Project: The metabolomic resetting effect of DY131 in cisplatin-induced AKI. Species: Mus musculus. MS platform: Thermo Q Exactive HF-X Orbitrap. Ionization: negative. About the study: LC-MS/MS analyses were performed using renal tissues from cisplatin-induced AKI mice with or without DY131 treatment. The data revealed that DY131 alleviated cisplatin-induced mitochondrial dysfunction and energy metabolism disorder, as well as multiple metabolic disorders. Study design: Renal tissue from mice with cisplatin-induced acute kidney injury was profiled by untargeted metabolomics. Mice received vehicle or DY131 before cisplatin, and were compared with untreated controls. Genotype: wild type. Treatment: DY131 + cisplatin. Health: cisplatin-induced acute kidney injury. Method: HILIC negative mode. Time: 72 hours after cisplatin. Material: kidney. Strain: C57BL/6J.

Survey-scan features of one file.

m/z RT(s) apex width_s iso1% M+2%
190.897 24 1.4e6 4 - -
203.001 24 5.9e5 4 - -
228.871 25 2.4e6 4 - -
226.874 25 2.3e6 4 - -
377.069 25 4.7e5 4 - -
187.006 25 2.3e8 4 7 4
465.302 25 1.2e8 3 31 -
172.990 25 5.1e7 4 6 4
107.049 25 7.3e6 4 7 -
293.178 25 5.0e6 4 17 -
265.148 25 4.9e6 3 - -
93.033 25 2.1e6 4 - -
360.066 25 1.8e6 4 - -
477.304 25 1.7e6 3 - -
479.320 25 1.7e6 3 - -
309.173 25 1.1e6 5 - -
463.289 26 2.3e6 4 - -
339.199 27 2.1e7 5 21 -
233.012 27 1.3e6 4 - -
212.002 28 2.5e8 5 9 4
325.183 28 3.4e7 4 17 -
311.168 28 3.2e7 4 20 -
79.956 28 1.2e6 6 - -
303.052 28 8.1e5 5 - -
132.044 28 6.8e5 5 - -
80.964 28 4.5e5 5 - -
297.152 29 1.1e7 4 16 -
119.975 29 9.3e6 3 - -
362.080 29 2.5e6 4 - -
227.996 29 6.8e5 3 - -
251.095 30 6.2e6 3 - -
217.017 30 2.8e6 4 - -
165.040 30 1.4e6 4 - -
239.059 30 1.1e6 5 - -
112.985 30 9.8e5 5 - -
126.952 30 5.5e5 5 - -
116.906 31 6.2e7 4 1 92
120.900 31 2.1e7 4 - -
162.893 31 2.6e6 3 - -
160.896 31 2.6e6 3 - -
122.897 31 2.3e6 3 - -
723.520 31 1.4e6 4 53 -
795.629 31 1.1e6 3 37 -
279.995 31 7.9e5 5 - -
114.935 31 7.3e5 6 - -
726.537 31 3.8e5 4 - -
699.519 32 9.6e5 4 53 -
675.521 32 8.2e5 4 48 -
677.535 32 7.2e5 4 - -
651.519 32 5.2e5 4 52 -
697.506 32 2.7e5 4 - -
653.536 32 2.7e5 4 - -
762.508 33 4.8e5 6 46 -
300.987 33 3.0e5 3 - -
157.122 34 8.3e5 4 - -
309.221 35 1.1e6 5 - -
121.971 35 3.0e5 4 - -
99.019 35 2.8e5 4 - -
432.278 36 1.2e7 5 25 -
406.263 36 6.6e6 3 - -
153.981 36 4.6e6 4 - -
227.996 36 1.6e6 6 - -
80.964 36 4.4e5 4 - -
865.501 36 1.2e8 4 54 19
110.975 36 1.6e7 4 - -
388.251 36 1.1e7 4 - -
841.500 36 9.4e6 4 49 27
410.236 36 3.0e6 3 - -
408.221 36 2.2e6 5 - -
390.268 36 1.8e6 4 - -
226.927 36 6.6e5 5 - -
198.888 36 6.0e5 6 - -
105.018 36 2.8e5 7 - -
817.500 37 3.8e7 4 58 -
819.516 37 2.5e7 4 45 16
769.500 37 1.5e7 3 50 -
386.237 37 9.9e6 4 - -
793.500 37 6.6e6 3 - -
776.496 37 6.3e6 3 - -
839.486 37 4.5e6 4 - -
362.236 37 4.1e6 4 - -
360.221 37 4.0e6 4 - -
358.205 37 3.4e6 3 - -
778.510 37 2.8e6 3 - -
224.930 37 2.0e6 5 - -
222.933 37 1.9e6 5 - -
200.885 37 6.3e5 5 - -
136.942 37 3.3e5 9 - -
279.233 38 1.4e8 4 21 -
281.248 38 1.3e8 4 19 -
255.232 38 1.3e8 4 17 -
327.232 38 6.9e7 4 25 -
303.232 38 4.8e7 4 20 -
283.264 38 3.7e7 4 20 -
747.515 38 3.0e7 4 51 -
253.217 38 2.5e7 4 18 -
771.515 38 1.4e7 3 46 -
301.217 38 1.1e7 4 - -
329.248 38 9.4e6 4 - -
773.532 38 8.5e6 4 42 -
745.500 38 6.5e6 4 45 -
227.201 38 6.5e6 4 - -
251.201 38 6.2e6 4 - -
309.280 38 5.3e6 4 - -
307.264 38 5.2e6 4 - -
305.248 38 4.7e6 4 - -
277.216 38 4.5e6 4 18 -
249.007 38 4.1e6 4 - -
331.263 38 3.1e6 4 - -
199.169 38 1.7e6 5 - -
267.233 38 1.0e6 3 - -
443.152 38 7.6e5 3 - -
445.167 38 7.4e5 4 - -
722.509 38 6.7e5 5 - -
493.150 38 5.9e5 3 - -
491.151 38 5.9e5 4 - -
254.981 39 6.6e7 4 - -
175.024 39 3.6e6 3 - -
850.595 40 2.8e6 4 46 -
868.605 40 7.1e5 4 - -
840.576 41 1.3e6 4 - -
134.046 42 2.9e5 5 - -
114.935 43 4.3e5 4 - -
483.116 44 3.8e5 8 - -
121.028 44 3.1e5 25 - -
112.050 44 2.7e5 10 - -
263.023 44 1.9e6 5 - -
302.220 44 1.2e6 4 - -
358.205 44 5.0e5 4 - -
819.516 45 2.8e6 5 53 18
273.018 45 7.9e5 5 - -
397.259 45 3.3e5 5 27 -
255.232 46 9.3e7 4 18 1
253.217 46 1.5e7 5 - -
251.201 46 5.8e6 5 17 -
817.499 46 4.7e6 4 55 -
793.501 46 9.0e5 4 51 -
116.927 46 5.0e5 30 - -
373.259 46 3.4e5 5 - -
795.517 46 3.3e5 4 - -
351.220 46 3.0e5 5 - -
225.185 47 2.8e6 4 - -
769.500 47 2.7e6 3 45 -
771.515 47 2.3e6 4 49 -
241.217 47 1.2e6 4 19 -
95.951 47 1.1e6 15 - -
227.201 48 9.9e6 3 14 -
776.496 48 3.4e6 3 45 -
135.944 48 3.1e6 15 - -
223.170 48 2.5e6 4 - -
778.511 48 1.5e6 3 - -
137.939 48 1.3e6 16 - -
249.185 48 8.5e5 4 - -
233.939 48 6.8e5 4 - -
235.936 48 5.4e5 4 - -
115.003 48 3.4e5 10 - -
101.060 48 2.9e5 5 - -
199.169 49 6.1e6 4 13 -
197.154 49 1.4e6 4 - -
148.039 49 5.9e5 14 - -
126.935 49 3.6e5 4 - -
146.023 49 2.7e5 13 - -
177.039 50 2.6e6 4 - -
127.998 50 5.0e5 5 - -
171.138 51 1.5e6 5 13 -
129.055 51 7.4e5 8 - -
83.024 52 2.5e5 16 - -
144.029 53 4.8e5 7 - -
841.578 53 4.3e5 21 - -
154.013 53 3.2e5 6 - -
157.122 54 2.1e6 6 - -
265.056 54 3.5e5 6 - -
114.018 54 7.0e5 5 - -
205.034 55 2.2e6 6 8 -
112.003 55 3.5e5 9 - -
106.040 56 1.4e6 12 - -
293.064 56 1.2e6 7 - -
101.023 56 3.4e5 24 - -
114.935 56 3.0e5 8 - -
143.107 57 1.4e6 6 - -
158.201 57 4.3e5 9 10 -
129.055 59 1.5e6 6 - -
358.241 59 4.6e5 4 - -
844.608 59 2.9e5 19 55 -
80.916 60 2.1e7 5 - -
78.918 60 1.7e7 5 - -
241.072 60 2.8e6 5 - -
483.115 60 4.4e5 7 19 -
297.242 60 4.2e5 4 - -
783.517 60 3.3e5 7 54 -
797.534 60 3.2e5 3 - -
627.499 60 2.8e5 4 - -
293.175 60 2.5e5 5 - -
121.039 61 3.0e6 5 6 -
773.531 61 2.1e6 5 46 26
771.514 61 8.1e5 5 - -
738.508 61 7.2e5 10 56 28
762.507 61 6.5e5 16 48 -
769.499 61 6.3e5 5 - -
181.061 61 5.3e5 5 - -
